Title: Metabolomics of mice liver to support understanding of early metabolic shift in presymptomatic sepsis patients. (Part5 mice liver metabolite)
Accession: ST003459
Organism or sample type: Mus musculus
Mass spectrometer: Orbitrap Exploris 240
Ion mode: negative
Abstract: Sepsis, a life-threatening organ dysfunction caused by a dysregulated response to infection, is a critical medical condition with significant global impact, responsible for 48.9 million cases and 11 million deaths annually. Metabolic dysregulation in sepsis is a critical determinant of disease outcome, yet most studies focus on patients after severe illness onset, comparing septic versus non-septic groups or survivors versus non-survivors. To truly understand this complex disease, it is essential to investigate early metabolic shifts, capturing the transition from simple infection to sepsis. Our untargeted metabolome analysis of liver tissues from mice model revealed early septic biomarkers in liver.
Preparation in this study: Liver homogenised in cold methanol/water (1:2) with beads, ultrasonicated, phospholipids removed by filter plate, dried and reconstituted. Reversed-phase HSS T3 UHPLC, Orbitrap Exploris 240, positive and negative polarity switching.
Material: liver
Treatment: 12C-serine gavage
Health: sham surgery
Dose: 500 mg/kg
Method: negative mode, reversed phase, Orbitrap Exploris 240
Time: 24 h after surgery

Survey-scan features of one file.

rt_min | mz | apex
5.53 | 361.071 | 4.1e4
5.53 | 621.914 | 3.8e4
5.53 | 287.088 | 3.7e4
5.53 | 141.936 | 3.1e4
5.53 | 454.027 | 3.0e4
5.54 | 431.037 | 1.3e5
5.54 | 375.003 | 8.1e4
5.54 | 453.954 | 4.2e4
5.54 | 306.009 | 4.1e4
5.54 | 321.872 | 3.6e4
5.55 | 130.875 | 3.9e4
5.56 | 289.945 | 1.7e5
5.56 | 265.004 | 1.7e5
5.56 | 482.124 | 1.4e5
5.56 | 550.111 | 1.2e5
5.56 | 301.971 | 9.5e4
5.56 | 254.976 | 8.5e4
5.56 | 367.960 | 8.5e4
5.56 | 422.987 | 8.2e4
5.56 | 158.908 | 6.6e4
5.56 | 630.866 | 6.3e4
5.56 | 210.950 | 4.9e4
5.56 | 426.930 | 4.7e4
5.56 | 117.056 | 3.9e4
5.56 | 253.967 | 3.5e4
5.57 | 376.981 | 1.7e5
5.57 | 288.937 | 1.3e5
5.57 | 467.933 | 1.1e5
5.57 | 290.934 | 8.8e4
5.57 | 455.933 | 8.4e4
5.57 | 300.962 | 7.8e4
5.57 | 366.953 | 7.2e4
5.57 | 324.914 | 6.3e4
5.57 | 134.875 | 4.6e4
5.57 | 306.999 | 4.5e4
5.57 | 326.992 | 3.9e4
5.57 | 147.045 | 3.4e4
5.57 | 325.984 | 3.2e4
5.58 | 170.833 | 1.7e5
5.58 | 168.836 | 1.2e5
5.58 | 247.112 | 9.0e4
5.58 | 174.829 | 5.3e4
5.58 | 228.960 | 4.5e4
5.58 | 158.847 | 3.8e4
5.61 | 283.856 | 8.7e4
5.61 | 145.881 | 4.9e4
5.61 | 275.918 | 3.2e4
5.62 | 239.903 | 1.8e5
5.62 | 123.902 | 1.4e5
5.62 | 199.899 | 8.3e4
5.62 | 189.870 | 7.7e4
5.62 | 357.089 | 7.3e4
5.62 | 136.903 | 4.4e4
5.62 | 169.907 | 3.1e4
5.64 | 133.907 | 1.1e5
5.64 | 265.890 | 4.5e4
5.65 | 293.114 | 8.8e4
5.66 | 279.135 | 6.8e4
5.71 | 219.863 | 1.6e5
5.71 | 197.808 | 1.5e5
5.71 | 187.873 | 1.2e5
5.71 | 195.811 | 1.1e5
5.71 | 255.822 | 1.0e5
5.71 | 257.819 | 1.0e5
5.71 | 213.873 | 8.3e4
5.71 | 230.843 | 7.4e4
5.71 | 199.805 | 7.1e4
5.71 | 143.884 | 5.2e4
5.71 | 157.863 | 3.7e4
5.72 | 265.851 | 8.6e4
5.74 | 244.130 | 1.6e5
5.74 | 223.902 | 9.5e4
5.76 | 309.856 | 4.1e4
5.77 | 656.715 | 8.9e4
5.78 | 344.965 | 1.7e5
5.78 | 380.942 | 4.5e4
5.78 | 358.198 | 3.3e4
5.78 | 259.130 | 3.1e4
5.79 | 317.020 | 1.5e5
5.79 | 332.096 | 1.4e5
5.79 | 88.040 | 9.8e4
5.79 | 378.945 | 5.6e4
5.79 | 98.907 | 5.2e4
5.79 | 318.029 | 5.1e4
5.79 | 329.998 | 4.8e4
5.79 | 349.837 | 4.7e4
5.79 | 288.067 | 4.7e4
5.79 | 385.008 | 4.0e4
5.79 | 304.996 | 3.8e4
5.79 | 365.974 | 3.3e4
5.81 | 235.109 | 9.1e4
5.81 | 382.101 | 6.4e4
5.83 | 187.109 | 1.4e5
5.83 | 293.885 | 1.0e5
5.83 | 165.844 | 7.6e4
5.83 | 285.853 | 5.4e4
5.83 | 216.870 | 3.0e4
5.84 | 221.093 | 8.4e4
5.84 | 126.874 | 3.5e4
5.84 | 210.879 | 3.3e4
5.85 | 267.848 | 4.9e4
5.85 | 223.840 | 4.8e4
5.85 | 259.816 | 3.5e4
5.88 | 500.785 | 3.3e4
5.88 | 657.717 | 3.1e4
5.94 | 374.172 | 9.4e4
5.94 | 171.879 | 4.5e4
5.95 | 229.156 | 1.8e5
5.95 | 498.785 | 3.6e4
5.96 | 453.787 | 7.1e4
5.96 | 275.880 | 6.0e4
5.97 | 143.865 | 3.7e4
5.98 | 274.960 | 3.0e4
6.01 | 210.885 | 5.6e4
6.01 | 147.942 | 3.4e4
6.02 | 245.114 | 1.5e5
6.02 | 227.104 | 1.2e5
6.02 | 298.835 | 4.6e4
6.05 | 233.097 | 1.3e5
6.05 | 122.894 | 5.7e4
6.06 | 293.151 | 6.6e4
6.08 | 129.867 | 1.4e5
6.08 | 242.888 | 7.3e4
6.08 | 226.900 | 5.3e4
6.08 | 269.877 | 4.5e4
6.08 | 134.895 | 3.0e4
6.09 | 278.115 | 1.2e5
6.09 | 171.012 | 5.9e4
6.12 | 221.093 | 4.7e4
6.12 | 227.140 | 3.6e4
6.13 | 261.128 | 1.1e5
6.13 | 687.409 | 4.7e4
6.13 | 340.836 | 3.9e4
6.15 | 246.965 | 4.2e4
6.16 | 293.151 | 1.3e5
6.16 | 203.082 | 1.1e5
6.16 | 349.013 | 5.9e4
6.16 | 180.879 | 3.2e4
6.18 | 190.054 | 9.0e4
6.18 | 212.882 | 4.8e4
6.18 | 145.051 | 3.2e4
6.19 | 243.033 | 3.2e4
6.19 | 117.056 | 3.1e4
6.20 | 238.858 | 1.3e5
6.20 | 172.830 | 1.1e5
6.20 | 210.867 | 7.0e4
6.20 | 185.884 | 4.4e4
6.22 | 240.855 | 8.1e4
6.23 | 141.868 | 5.9e4
6.25 | 261.128 | 8.1e4
6.26 | 231.871 | 1.0e5
6.27 | 228.846 | 1.5e5
6.27 | 218.817 | 3.5e4
6.28 | 219.951 | 4.4e4
6.29 | 245.012 | 4.8e4
6.29 | 173.876 | 3.0e4
6.30 | 311.943 | 1.5e5
6.30 | 301.914 | 1.2e5
6.30 | 303.913 | 9.3e4
6.30 | 291.885 | 6.6e4
6.30 | 295.881 | 3.9e4
6.32 | 374.078 | 1.5e5
6.32 | 364.049 | 1.2e5
6.32 | 354.020 | 8.1e4
6.33 | 308.864 | 7.3e4
6.33 | 554.720 | 7.2e4
6.33 | 265.877 | 3.5e4
6.34 | 277.877 | 3.1e4
6.35 | 146.935 | 3.3e4
6.35 | 216.870 | 3.1e4
6.37 | 165.019 | 6.8e4
6.38 | 121.029 | 3.6e4
6.40 | 148.879 | 1.7e5
6.40 | 123.878 | 1.1e5
6.40 | 185.875 | 6.4e4
6.40 | 242.852 | 5.8e4
6.40 | 271.835 | 3.7e4
6.40 | 281.902 | 3.5e4
6.40 | 220.814 | 3.4e4
6.41 | 279.866 | 3.9e4
6.42 | 193.839 | 4.8e4
6.42 | 304.131 | 4.5e4
6.43 | 235.858 | 9.3e4
6.44 | 178.051 | 1.8e5
6.44 | 293.151 | 1.7e5
6.44 | 214.867 | 6.3e4
6.44 | 203.844 | 4.3e4
6.44 | 195.904 | 3.3e4
6.45 | 367.013 | 1.1e5
6.45 | 158.082 | 5.9e4
6.45 | 525.808 | 3.0e4
6.46 | 213.964 | 1.1e5
6.46 | 125.899 | 5.1e4
6.46 | 214.880 | 3.4e4
6.48 | 153.900 | 1.3e5
6.48 | 189.858 | 1.2e5
6.48 | 269.975 | 6.2e4
6.48 | 155.897 | 4.9e4
6.48 | 305.952 | 3.3e4
6.49 | 316.801 | 9.6e4
6.49 | 178.880 | 6.8e4
6.50 | 261.128 | 1.7e5
6.51 | 271.166 | 4.7e4
6.52 | 257.049 | 4.5e4
6.54 | 599.275 | 3.9e4
6.55 | 123.902 | 1.4e5
6.55 | 184.856 | 3.8e4
6.55 | 252.830 | 3.2e4
6.55 | 262.858 | 3.0e4
6.58 | 102.934 | 5.0e4
6.59 | 203.886 | 1.3e5
6.59 | 233.861 | 1.3e5
6.59 | 252.916 | 8.3e4
6.59 | 408.789 | 3.3e4
6.59 | 195.837 | 2.9e4
6.60 | 230.843 | 9.6e4
6.60 | 240.872 | 7.6e4
6.60 | 388.094 | 6.2e4
6.60 | 368.036 | 4.4e4
6.61 | 213.915 | 1.7e5
6.61 | 142.914 | 1.5e5
6.61 | 157.899 | 1.2e5
6.61 | 279.906 | 1.2e5
6.61 | 101.934 | 1.0e5
6.61 | 143.935 | 9.3e4
6.61 | 163.897 | 9.0e4
6.61 | 186.904 | 8.0e4
6.61 | 91.912 | 7.8e4
6.61 | 99.926 | 7.8e4
6.61 | 130.936 | 6.7e4
6.61 | 159.897 | 6.4e4
6.61 | 134.895 | 5.8e4
6.61 | 121.905 | 5.5e4
6.61 | 303.926 | 4.6e4
6.61 | 193.857 | 4.1e4
6.61 | 228.908 | 3.0e4
6.62 | 150.876 | 6.0e4
6.64 | 220.896 | 5.7e4
6.65 | 245.887 | 7.1e4
6.65 | 136.872 | 4.8e4
6.65 | 209.923 | 3.5e4
6.66 | 102.934 | 6.1e4
6.66 | 174.865 | 4.3e4
6.66 | 256.868 | 3.2e4
6.66 | 195.855 | 3.0e4
6.67 | 318.798 | 5.7e4
6.67 | 608.735 | 3.1e4
6.68 | 206.855 | 5.8e4
6.68 | 199.887 | 5.5e4
6.68 | 154.974 | 4.5e4
6.68 | 339.807 | 4.4e4
6.68 | 187.842 | 4.1e4
6.69 | 388.094 | 1.0e5
6.69 | 378.065 | 9.4e4
6.69 | 261.124 | 4.7e4
6.69 | 556.720 | 4.6e4
6.69 | 191.843 | 4.4e4
6.70 | 197.890 | 1.6e5
6.70 | 151.884 | 6.6e4
6.70 | 297.827 | 6.3e4
6.70 | 295.112 | 5.3e4
6.72 | 131.071 | 3.4e4
6.72 | 331.907 | 3.1e4
6.74 | 216.863 | 3.2e4
6.75 | 121.029 | 6.7e4
6.75 | 452.238 | 5.2e4
6.75 | 243.135 | 4.4e4
6.75 | 259.130 | 3.4e4
6.75 | 222.985 | 3.0e4
6.76 | 207.012 | 6.1e4
6.76 | 401.241 | 4.4e4
6.77 | 195.874 | 8.2e4
6.77 | 261.864 | 3.2e4
6.78 | 149.887 | 1.7e5
6.78 | 250.884 | 4.7e4
6.78 | 216.883 | 3.9e4
6.78 | 524.775 | 3.5e4
6.78 | 289.895 | 3.5e4
6.78 | 94.917 | 3.4e4
6.79 | 248.887 | 1.5e5
6.79 | 214.926 | 3.9e4
6.80 | 224.895 | 1.6e5
6.81 | 204.897 | 5.5e4
6.81 | 626.770 | 5.2e4
6.82 | 271.065 | 6.0e4
6.84 | 169.925 | 9.5e4
6.84 | 331.036 | 6.6e4
6.84 | 377.041 | 5.2e4
6.84 | 394.817 | 3.6e4
6.84 | 261.901 | 3.3e4
6.85 | 236.979 | 7.7e4
6.85 | 422.078 | 7.3e4
6.85 | 412.050 | 5.9e4
6.85 | 226.892 | 4.9e4
6.85 | 191.860 | 4.5e4
6.86 | 662.289 | 1.0e5
6.86 | 301.914 | 9.5e4
6.86 | 347.919 | 6.8e4
6.86 | 357.948 | 6.6e4
6.87 | 337.890 | 4.2e4
6.87 | 740.348 | 4.1e4
6.87 | 205.014 | 3.1e4
6.89 | 357.214 | 7.0e4
6.89 | 270.971 | 5.4e4
6.90 | 289.141 | 1.7e5
6.90 | 243.135 | 8.7e4
6.90 | 327.832 | 3.8e4
6.90 | 146.935 | 3.2e4
6.91 | 311.140 | 1.4e5
6.91 | 454.268 | 4.4e4
6.92 | 133.907 | 5.7e4
6.95 | 538.198 | 1.1e5
6.95 | 653.801 | 7.3e4
6.95 | 274.166 | 5.2e4
6.95 | 358.198 | 5.2e4
6.95 | 178.904 | 3.3e4
6.96 | 384.175 | 1.6e5
6.96 | 333.178 | 7.8e4
6.96 | 306.159 | 4.1e4
6.96 | 316.188 | 3.3e4
6.97 | 253.919 | 1.3e5
6.97 | 514.325 | 6.3e4
6.97 | 565.323 | 4.9e4
7.00 | 199.043 | 7.0e4
7.00 | 172.098 | 6.6e4
7.00 | 196.025 | 5.4e4
7.00 | 103.040 | 5.1e4
7.00 | 163.040 | 4.3e4
7.01 | 180.989 | 1.3e5
7.02 | 133.907 | 7.9e4
7.02 | 163.897 | 6.2e4
7.02 | 137.024 | 4.2e4
7.02 | 121.904 | 4.1e4
7.04 | 248.904 | 1.2e5
7.04 | 243.124 | 4.8e4
7.04 | 134.914 | 3.2e4
7.05 | 243.890 | 1.6e5
7.05 | 334.036 | 6.8e4
7.05 | 324.007 | 4.9e4
7.05 | 157.087 | 4.2e4
7.06 | 133.907 | 6.9e4
7.06 | 102.934 | 5.3e4
7.07 | 514.325 | 6.7e4
7.07 | 374.212 | 4.7e4
7.07 | 114.918 | 3.4e4
7.08 | 289.934 | 8.8e4
7.08 | 182.989 | 7.5e4
7.08 | 285.080 | 7.0e4
7.08 | 222.950 | 3.5e4
7.08 | 209.923 | 3.4e4
7.08 | 238.937 | 3.1e4
7.09 | 234.924 | 1.4e5
7.09 | 230.986 | 1.1e5
7.10 | 227.093 | 1.1e5
7.10 | 101.981 | 6.2e4
7.11 | 261.134 | 1.1e5
7.11 | 605.298 | 1.0e5
7.11 | 601.285 | 6.9e4
7.12 | 205.014 | 3.1e4
7.14 | 92.920 | 9.1e4
7.15 | 213.015 | 3.7e4
7.15 | 136.984 | 3.2e4
7.17 | 356.255 | 1.3e5
7.17 | 102.957 | 4.6e4
7.17 | 226.978 | 4.1e4
7.18 | 398.191 | 7.2e4
7.18 | 102.934 | 4.8e4
7.18 | 430.021 | 3.9e4
7.18 | 84.991 | 3.8e4
7.18 | 121.905 | 3.2e4
7.18 | 419.992 | 2.9e4
7.19 | 195.103 | 4.2e4
7.20 | 152.978 | 6.7e4
7.23 | 167.108 | 6.9e4
7.23 | 294.982 | 4.3e4
7.25 | 183.005 | 1.4e5
7.25 | 390.240 | 4.0e4
7.26 | 249.032 | 7.7e4
7.27 | 301.932 | 1.3e5
7.27 | 199.098 | 3.7e4
7.27 | 281.010 | 3.4e4
7.28 | 241.039 | 1.4e5
7.28 | 329.927 | 1.4e5
7.28 | 332.020 | 1.4e5
7.28 | 125.097 | 1.1e5
7.28 | 209.080 | 9.2e4
7.28 | 321.991 | 7.5e4
7.28 | 299.096 | 7.3e4
7.28 | 328.026 | 5.4e4
7.28 | 276.994 | 5.1e4
7.28 | 331.924 | 5.0e4
7.28 | 270.020 | 4.7e4
7.28 | 318.041 | 4.3e4
7.28 | 243.124 | 3.6e4
7.29 | 287.022 | 5.2e4
7.29 | 102.934 | 4.9e4
7.29 | 224.028 | 4.6e4
7.29 | 230.986 | 4.0e4
7.29 | 225.025 | 3.5e4
7.30 | 155.071 | 5.0e4
